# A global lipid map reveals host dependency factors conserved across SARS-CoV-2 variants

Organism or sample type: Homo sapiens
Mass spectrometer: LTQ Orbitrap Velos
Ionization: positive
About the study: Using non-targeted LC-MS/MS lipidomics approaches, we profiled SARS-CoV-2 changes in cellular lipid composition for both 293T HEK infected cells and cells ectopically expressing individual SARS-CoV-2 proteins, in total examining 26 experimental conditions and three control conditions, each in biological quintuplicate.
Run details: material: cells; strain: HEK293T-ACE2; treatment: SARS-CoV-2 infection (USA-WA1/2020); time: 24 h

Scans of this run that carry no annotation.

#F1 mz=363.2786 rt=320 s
mz,intensity
266.2489,100
302.2258,77
363.2792,10

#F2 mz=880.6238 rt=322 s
mz,intensity
863.6120,100
862.8828,35
723.4403,19
309.1408,5
265.1425,5
273.1105,5
221.0229,4
441.2228,4
861.7015,4
353.1617,4

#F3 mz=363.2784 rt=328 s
mz,intensity
302.1800,100
327.2776,29
266.2469,23
195.0993,7

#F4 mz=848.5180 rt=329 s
mz,intensity
831.4861,100
830.6624,25
727.4577,13
373.1862,9
726.8160,4
353.1505,3
417.0643,3
309.0817,3
743.2996,3
787.5821,2

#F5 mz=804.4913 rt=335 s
mz,intensity
787.4683,100
786.6162,26
683.3211,14
373.1631,6
743.3120,3
417.0584,2
699.4194,2
353.2199,2

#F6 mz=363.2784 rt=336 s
mz,intensity
266.2490,100
302.2258,48
363.2790,17
327.3021,9

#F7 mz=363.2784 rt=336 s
mz,intensity
302.1770,100
327.2685,46
266.2424,25

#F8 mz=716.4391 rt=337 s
mz,intensity
699.4169,100
698.5276,20
595.3636,11
373.1630,5
225.0732,3
417.0274,2

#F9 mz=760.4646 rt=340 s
mz,intensity
743.4232,100
742.6047,18
639.2874,17
373.1831,5
699.4301,3
655.3767,2

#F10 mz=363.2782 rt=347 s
mz,intensity
266.2491,100
302.2259,87
363.2790,21
327.3021,12

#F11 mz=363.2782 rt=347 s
mz,intensity
302.1907,100
327.2731,33
266.2452,10
345.2280,3

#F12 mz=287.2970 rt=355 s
mz,intensity
287.2974,100
241.2364,64
242.2395,21
240.2331,10

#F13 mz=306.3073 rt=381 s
mz,intensity
213.2308,100
212.2296,46
91.0482,15
92.0603,7
214.1430,2

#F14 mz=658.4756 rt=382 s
mz,intensity
641.4707,100
227.1541,60
640.6459,22
359.1560,5

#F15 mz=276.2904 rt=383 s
mz,intensity
171.1206,100
258.1855,20
258.1501,13
190.0941,11
268.8233,11
185.8230,11

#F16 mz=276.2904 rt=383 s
mz,intensity
259.1674,100
218.1791,41
258.0433,31
171.2043,11
249.1494,7
216.0293,6
234.2287,4
240.1607,4
150.1904,4
113.1203,3

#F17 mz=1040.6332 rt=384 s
mz,intensity
1023.6100,100
1022.8471,40
919.5286,32
477.2112,20
329.1351,17
918.6738,7
251.0790,5
353.1443,5
373.1780,4
397.1538,4

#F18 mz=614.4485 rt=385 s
mz,intensity
597.3951,100
227.1765,50
596.5123,13
359.1307,3

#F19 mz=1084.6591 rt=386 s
mz,intensity
1067.6511,100
1066.9808,46
963.6019,24
329.1426,14
477.2678,14
251.1732,6
962.6373,6
353.2430,4
1023.5711,3
753.4523,3

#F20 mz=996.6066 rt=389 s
mz,intensity
979.5858,100
875.5341,38
978.6849,32
477.2465,17
329.1053,17
874.7994,10
251.0345,5
935.5785,3
353.1667,3
397.2292,3

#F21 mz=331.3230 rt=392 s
mz,intensity
270.2710,100
269.2680,27
331.3238,20
268.2647,12

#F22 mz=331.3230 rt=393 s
mz,intensity
270.2616,100
269.3080,39
268.2611,12

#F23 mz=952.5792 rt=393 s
mz,intensity
935.3588,100
831.4929,30
329.1174,11
477.2448,10
830.8459,8
933.7962,4
727.3323,3
891.3196,3
936.1759,2
353.1552,2

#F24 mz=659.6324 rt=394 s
mz,intensity
330.2695,100
331.3677,54
329.2363,37
641.5750,24
623.8378,16
555.2759,9
642.6846,8
268.2862,8
345.7652,7
427.1603,7

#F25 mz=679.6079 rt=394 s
mz,intensity
351.3000,100
290.2469,72
133.0866,16
292.2365,7
291.2329,5
247.2067,5
248.2108,4
177.1132,3
121.0655,3
134.0900,3

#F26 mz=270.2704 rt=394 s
mz,intensity
212.2721,100
241.1940,31
213.2458,23
211.0698,19
195.1306,10
124.0934,9
152.0671,8
137.1608,6
252.1178,6
170.1667,5

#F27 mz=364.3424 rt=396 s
mz,intensity
303.2291,100
302.2258,14
268.2565,3
267.2534,3
329.2995,2
151.0978,2

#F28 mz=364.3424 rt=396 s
mz,intensity
347.2990,100
303.2139,31
302.1868,11
304.2290,7

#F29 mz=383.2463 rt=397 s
mz,intensity
303.3185,100
271.0817,94
365.2736,75
347.2628,23
366.2661,19
327.2020,12
351.2038,11
238.9519,11
247.2136,10
123.0626,9

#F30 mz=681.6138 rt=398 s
mz,intensity
352.3010,100
351.2899,62
353.2916,51
620.6649,10
619.5458,6
291.2326,5
290.1786,4
664.3417,3

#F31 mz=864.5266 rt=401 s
mz,intensity
847.5289,100
743.3701,59
846.7748,38
477.2428,10
329.1672,9
639.3824,6
845.7663,4
699.3829,3
353.2004,3
521.0236,3

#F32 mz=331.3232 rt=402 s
mz,intensity
270.2709,100
269.2679,26
331.3235,19
268.2645,13
115.0869,3

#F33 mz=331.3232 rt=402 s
mz,intensity
270.2822,100
269.3261,31
268.2781,12

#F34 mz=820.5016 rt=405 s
mz,intensity
803.4845,100
699.3098,61
802.6287,30
477.2029,6
329.1630,6
595.4147,4
697.6194,3

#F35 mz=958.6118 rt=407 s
mz,intensity
913.4125,100
457.2166,29
685.3767,28
895.5351,26
439.2402,18
667.3967,14
813.3623,11
585.2360,9
785.2973,8
557.3420,8

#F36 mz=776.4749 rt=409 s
mz,intensity
759.4640,100
655.3145,64
758.6988,29
551.3583,6
757.6561,5
477.4388,4
329.1956,4
653.3231,2

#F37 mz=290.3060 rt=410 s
mz,intensity
273.2747,100
227.2430,16
131.1228,2

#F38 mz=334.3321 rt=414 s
mz,intensity
317.3198,100
298.1973,100
316.2815,91
115.0757,36
101.1147,15
274.2352,12
171.1918,12
166.9981,12
137.1128,11
113.1377,10

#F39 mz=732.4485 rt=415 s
mz,intensity
715.4210,100
611.2139,68
714.5743,29
507.2558,7
713.4681,4
477.2307,3
329.2542,2

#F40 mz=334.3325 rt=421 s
mz,intensity
317.2471,100
316.1520,32
274.2112,16
306.1237,9
169.2000,9
123.1380,8
109.1045,5
218.2220,5
113.0733,4
325.3020,4

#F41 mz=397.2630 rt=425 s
mz,intensity
317.2616,100
271.1489,61
379.4493,30
107.0657,10
187.0048,9
351.3732,7
309.1696,7
378.8445,6
388.4330,6
361.1712,5

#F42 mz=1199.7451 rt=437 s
mz,intensity
1141.6882,100
1123.7822,55
883.3772,48
1109.2083,46
1182.3115,36
755.5126,32
1069.4196,25
499.4686,25
897.5704,22
837.4678,20

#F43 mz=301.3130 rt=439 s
mz,intensity
270.3056,100
269.3173,73
284.3384,29
283.3510,18
240.2285,6

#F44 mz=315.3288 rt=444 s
mz,intensity
315.3289,100
269.2681,84
270.2712,20
268.2646,10

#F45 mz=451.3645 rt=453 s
mz,intensity
283.1150,100
257.1537,64
433.3243,57
133.0214,44
301.1552,35
177.0808,31
363.3020,15
407.3168,14
432.5185,9
265.0950,9

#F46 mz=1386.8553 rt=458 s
mz,intensity
1369.8353,100
1368.9974,76
1351.8126,55
685.4276,35
1141.7135,33
913.6139,32
1351.0299,23
895.4908,23
667.3867,20
1123.5505,19

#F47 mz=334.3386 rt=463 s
mz,intensity
241.2761,100
240.2766,45
91.0676,13
242.2697,4

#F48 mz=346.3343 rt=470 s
mz,intensity
272.2571,100
135.0813,27
328.2432,17
136.0545,17
121.1535,17
149.1270,15
157.0893,15
172.1241,13
111.0416,11
286.2941,11

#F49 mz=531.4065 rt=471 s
mz,intensity
513.4271,100
512.4558,42
184.0225,34
185.0531,13
186.0359,8
511.5491,5

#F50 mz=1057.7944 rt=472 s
mz,intensity
529.4015,100
184.0742,70
104.1074,52
511.3912,15
258.1112,2

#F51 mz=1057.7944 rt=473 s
mz,intensity
529.4637,100
632.5354,24
511.4422,17
528.6935,7
543.4736,6
631.6155,3

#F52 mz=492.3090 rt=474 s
mz,intensity
492.3094,100
146.9823,21
346.3346,11
448.2833,2
368.3171,1
122.0548,1
345.3283,1

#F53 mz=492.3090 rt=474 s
mz,intensity
146.9067,100
346.3187,99
474.4225,63
473.4064,59
448.3133,44
368.3465,39
455.4391,10
347.3795,9
345.4264,8
475.3493,8

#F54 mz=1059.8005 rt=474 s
mz,intensity
184.0740,100
104.1073,78
530.4044,77
529.4011,54
531.4071,49
185.0775,18
105.1105,12
512.3939,11
511.3899,9
513.3969,7

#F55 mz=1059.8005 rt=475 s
mz,intensity
530.4665,100
529.4490,73
531.4127,49
633.5330,24
512.4651,16
632.4982,15
634.5359,14
511.4332,12
513.4879,8
544.5211,7

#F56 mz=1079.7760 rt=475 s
mz,intensity
492.3093,100
104.1073,67
551.3829,53
146.9823,3
491.3032,2

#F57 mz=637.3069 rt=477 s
mz,intensity
581.3953,100
582.0463,38
580.5742,14
525.2929,10

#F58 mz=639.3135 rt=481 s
mz,intensity
583.2509,100
527.1880,33
582.2481,22
639.3159,17
526.1855,14
394.0909,10
395.0931,9
393.0876,5
369.1839,5
338.0284,4

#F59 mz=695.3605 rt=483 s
mz,intensity
677.4876,100
635.6847,68
656.6826,64
658.7787,44
634.6706,27
184.0800,27
649.5875,27
678.5355,25
657.4716,22
461.3796,21

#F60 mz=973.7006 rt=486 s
mz,intensity
487.3533,100
469.2868,22
346.3437,16
486.4810,10
488.2088,2
